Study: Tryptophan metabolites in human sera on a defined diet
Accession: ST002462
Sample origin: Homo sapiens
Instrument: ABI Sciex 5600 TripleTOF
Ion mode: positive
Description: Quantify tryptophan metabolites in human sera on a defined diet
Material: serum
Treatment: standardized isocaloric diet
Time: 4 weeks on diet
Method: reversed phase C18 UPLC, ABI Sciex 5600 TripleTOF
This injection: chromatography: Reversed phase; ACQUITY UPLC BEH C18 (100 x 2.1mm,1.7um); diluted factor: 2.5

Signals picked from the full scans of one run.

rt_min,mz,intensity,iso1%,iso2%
2.19,200.977,2.7e2,-,-
2.19,101.973,2.7e2,-,-
2.19,190.014,2.5e2,-,-
2.19,157.982,2.3e2,-,-
2.19,169.213,2.1e2,-,-
2.19,156.117,1.9e2,-,-
2.19,96.053,1.9e2,-,-
2.19,95.058,1.9e2,-,-
2.19,99.125,1.8e2,-,-
2.19,355.152,1.8e2,-,-
2.19,160.114,1.7e2,-,-
2.19,153.143,1.7e2,-,-
2.19,131.131,1.6e2,-,-
2.19,197.148,1.6e2,-,-
2.19,188.112,1.6e2,-,-
2.19,107.960,1.5e2,-,-
2.19,111.971,1.4e2,-,-
2.19,150.035,1.4e2,-,-
2.19,143.048,1.4e2,-,-
2.19,130.085,1.3e2,-,-
2.19,101.951,1.2e2,-,-
2.19,110.970,1.1e2,-,-
2.19,104.079,1.1e2,-,-
2.19,111.125,1.0e2,-,-
2.19,156.094,9.5e1,-,-
2.19,100.030,7.6e1,-,-
2.23,91.061,3.3e2,-,-
2.23,189.027,2.3e2,-,-
2.23,157.111,6.6e1,-,-
2.26,124.089,8.0e1,-,-
2.26,167.050,5.7e1,-,-
2.30,119.719,8.6e2,-,-
2.30,107.058,8.1e2,-,-
2.30,188.089,7.6e2,-,-
2.30,165.585,5.7e2,-,-
2.30,150.078,4.8e2,-,-
2.30,93.078,4.3e2,-,-
2.30,175.027,3.3e2,-,-
2.30,241.280,3.3e2,-,-
2.30,148.090,2.9e2,-,-
